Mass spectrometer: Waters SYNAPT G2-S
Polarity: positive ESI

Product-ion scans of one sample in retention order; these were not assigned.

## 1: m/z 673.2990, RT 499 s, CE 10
71.887 34
71.923 27
135.951 27
197.118 25
257.027 25
326.103 73
329.195 25
376.338 32
381.455 59
405.232 27
413.167 35
426.911 27
427.196 150
428.374 69
428.930 37
463.067 35
477.181 57
495.100 27
512.738 41
513.422 54
521.300 35
550.800 57
565.048 54
582.353 35
605.548 39
606.672 44
621.271 30
673.301 999

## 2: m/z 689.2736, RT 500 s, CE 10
94.880 35
110.863 40
134.867 51
180.826 35
215.163 70
240.926 52
245.995 40
251.744 40
290.248 67
312.717 35
402.689 37
430.201 47
433.045 179
468.993 37
513.208 37
623.441 37
689.271 999

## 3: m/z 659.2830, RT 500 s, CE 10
51.016 61
101.911 71
197.009 82
223.135 82
223.802 57
223.888 82
269.099 75
305.199 57
308.711 68
309.203 114
383.741 53
413.167 107
413.239 64
434.487 142
437.476 53
443.203 61
487.739 68
491.872 85
538.160 50
543.018 50
544.664 128
569.203 68
579.698 82
593.348 50
600.253 125
610.370 93
625.314 53
659.282 999

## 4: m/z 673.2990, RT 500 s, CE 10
100.948 20
304.984 18
305.151 30
311.107 20
323.758 24
325.199 21
427.191 138
494.278 18
533.006 28
567.800 29
608.698 41
613.273 20
624.507 46
666.056 34
673.296 999

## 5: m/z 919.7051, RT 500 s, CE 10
53.991 33
61.984 44
63.982 31
86.998 36
258.294 44
278.085 40
440.163 36
479.980 31
667.890 56
718.965 36
764.589 49
800.958 40
815.047 58
826.586 31
837.843 80
839.708 47
866.232 82
875.558 31
883.023 33
919.702 999

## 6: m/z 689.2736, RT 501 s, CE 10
323.970 102
372.175 102
388.351 129
518.069 116
567.620 95
587.041 116
606.605 123
612.287 286
621.693 95
632.356 123
686.350 102
687.027 177
689.266 999
689.279 599

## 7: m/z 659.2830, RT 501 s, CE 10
116.036 61
128.070 105
243.793 166
270.103 110
325.810 70
345.394 66
353.156 105
408.433 92
413.174 390
413.186 66
415.176 92
422.724 70
433.854 66
508.856 61
520.223 61
557.218 61
560.274 123
573.675 66
659.277 999

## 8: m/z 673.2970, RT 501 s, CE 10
56.923 263
174.205 66
211.082 78
241.783 32
325.121 44
325.659 99
334.098 39
384.862 19
403.901 26
424.694 20
427.187 74
427.202 23
428.436 263
435.343 40
462.160 20
557.213 30
558.614 44
571.273 35
587.825 20
634.076 23
645.423 20
669.071 30
673.295 999

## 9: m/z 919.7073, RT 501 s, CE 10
59.074 23
178.944 22
257.259 76
367.346 43
388.404 68
465.095 65
499.854 29
500.080 39
518.686 22
526.523 26
547.216 42
594.637 22
640.169 26
646.374 29
646.417 32
686.663 23
733.675 49
752.026 35
784.215 39
795.873 48
819.079 43
825.415 34
844.683 46
919.705 999

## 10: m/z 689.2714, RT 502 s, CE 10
69.907 61
152.068 57
320.119 57
334.733 61
379.345 81
463.789 105
519.177 57
519.396 77
526.056 89
591.343 77
591.470 85
606.763 101
620.628 69
653.194 101
680.208 89
689.275 999

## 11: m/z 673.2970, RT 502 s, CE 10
111.878 24
202.004 25
204.082 24
269.097 27
279.026 32
287.106 41
325.116 24
326.127 22
328.074 22
367.168 25
415.732 46
427.190 112
428.190 22
442.134 24
494.248 33
494.283 22
563.034 24
568.232 25
607.577 43
613.971 69
618.958 22
625.620 22
641.473 137
651.302 40
673.295 999

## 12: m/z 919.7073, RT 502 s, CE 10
65.993 28
112.839 30
176.206 28
211.179 38
228.969 32
249.229 76
523.685 52
532.088 30
689.263 32
703.045 30
818.146 74
850.605 30
858.241 30
871.205 32
890.687 28
919.702 999

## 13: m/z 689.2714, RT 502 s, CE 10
75.901 44
129.008 41
169.086 56
203.796 50
322.952 47
323.360 44
476.979 65
525.285 56
533.930 62
535.160 41
547.907 41
611.969 41
645.220 106
658.208 41
689.273 999

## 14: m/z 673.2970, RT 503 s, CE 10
68.994 52
85.107 49
116.986 46
141.109 52
227.201 62
251.200 49
275.999 91
309.099 78
325.128 170
332.339 101
332.717 65
341.977 62
351.104 85
398.280 52
413.210 46
427.195 52
455.146 59
487.420 85
499.210 62
504.072 137
516.819 46
535.279 46
547.109 65
600.034 46
624.362 49
625.139 72
637.683 49
673.300 999

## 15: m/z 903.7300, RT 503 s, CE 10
55.969 138
60.068 138
72.988 138
92.115 211
105.863 697
124.150 208
151.146 229
237.916 138
251.933 174
338.313 440
424.180 449
477.151 183
477.880 229
481.950 183
501.252 138
601.510 202
624.489 284
693.262 165
738.009 193
749.609 183
755.225 147
759.520 147
771.958 183
812.462 211
812.597 468
888.064 257
903.731 999
903.742 564

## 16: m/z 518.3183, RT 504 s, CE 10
55.017 597
74.072 368
86.096 710
112.083 394
184.074 868
193.142 394
239.141 421
248.222 394
259.062 789
333.140 631
404.881 394
410.493 368
476.962 421
518.317 999

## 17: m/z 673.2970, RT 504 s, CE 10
165.847 232
201.852 217
214.914 434
238.216 325
257.234 341
325.786 217
330.871 232
366.957 279
418.056 232
427.188 294
497.252 217
563.719 372
575.283 387
595.618 217
655.429 294
673.300 999

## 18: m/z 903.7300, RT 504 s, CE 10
80.925 65
117.908 70
193.083 70
310.137 70
314.351 70
333.831 70
363.327 70
373.832 65
378.837 70
388.713 79
398.298 121
429.022 415
454.262 70
512.669 70
518.818 79
555.613 121
621.484 159
624.511 117
629.603 229
643.734 89
665.146 154
779.920 65
903.734 999

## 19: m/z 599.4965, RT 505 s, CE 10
51.050 353
71.982 658
95.085 950
135.116 658
147.078 439
175.190 341
363.249 366
363.316 366
388.119 439
454.180 390
494.553 366
518.707 999
537.255 439
599.500 950

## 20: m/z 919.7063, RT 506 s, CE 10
83.950 22
183.164 22
273.893 44
349.681 23
417.472 22
438.729 33
444.452 22
470.674 95
478.383 23
534.563 59
577.514 22
594.791 22
702.595 23
702.743 28
752.885 23
781.796 42
805.045 68
807.239 40
873.593 34
919.703 999

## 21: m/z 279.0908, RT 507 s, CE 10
95.004 78
122.055 165
145.013 70
156.888 149
167.202 99
168.018 99
183.036 78
197.868 66
201.042 495
201.052 220
202.048 231
236.990 74
250.095 70
255.929 165
257.736 95
279.089 999

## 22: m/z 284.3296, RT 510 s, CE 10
71.035 51
134.820 51
170.864 55
176.860 70
177.069 154
182.198 77
201.158 107
236.065 103
246.754 59
284.328 999

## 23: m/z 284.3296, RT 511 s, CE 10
80.018 202
110.974 217
125.097 270
174.860 332
177.064 461
177.069 163
189.010 318
195.980 332
217.891 260
276.344 217
284.330 999

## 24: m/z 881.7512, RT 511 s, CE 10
67.009 228
75.999 276
76.084 228
97.100 341
129.138 228
182.056 244
191.173 341
219.243 228
256.080 244
256.176 228
261.217 520
321.276 244
339.285 293
493.400 374
520.474 650
561.682 439
599.497 260
599.512 294
600.496 309
650.695 309
737.455 618
779.764 244
802.258 244
803.845 390
841.003 309
878.863 276
878.911 260
881.742 999

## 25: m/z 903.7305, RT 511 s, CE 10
127.869 58
127.978 59
137.000 70
365.449 55
374.145 113
459.108 78
551.743 55
583.276 59
704.171 59
704.422 59
732.937 59
781.909 62
805.195 59
846.920 74
875.116 55
877.749 121
881.767 141
901.501 86
901.679 176
903.730 999

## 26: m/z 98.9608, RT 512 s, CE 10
57.468 999

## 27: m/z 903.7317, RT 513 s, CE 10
83.888 203
182.794 203
256.732 218
305.905 218
333.938 203
390.277 203
416.087 218
421.761 203
437.485 218
443.340 203
443.364 247
489.526 203
501.860 203
558.643 203
573.008 508
601.518 349
621.476 552
655.515 290
666.758 218
722.685 232
742.857 421
766.893 261
768.642 392
816.092 741
896.580 203
901.596 988
903.728 999

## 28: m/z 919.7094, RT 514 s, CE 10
99.097 50
136.121 55
149.185 40
252.968 37
317.139 45
322.932 33
347.415 35
367.984 42
386.253 86
395.287 45
413.679 44
422.497 75
446.366 59
614.150 38
672.397 48
677.650 67
703.946 44
722.404 40
758.088 47
792.202 37
794.399 50
826.162 35
849.668 35
855.740 34
877.719 57
881.617 37
903.726 140
919.701 999

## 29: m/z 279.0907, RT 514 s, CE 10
65.944 63
74.880 63
105.134 59
130.972 67
134.918 63
173.050 59
201.043 284
201.048 84
202.047 190
240.881 101
279.090 999

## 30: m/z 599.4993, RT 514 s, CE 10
59.084 254
119.085 270
124.029 237
129.849 237
161.973 254
276.914 355
319.951 237
389.338 457
400.210 254
405.424 254
411.289 473
427.367 254
430.674 287
455.186 254
501.338 304
529.930 237
531.368 237
534.329 423
571.471 338
574.977 524
581.446 237
599.500 999
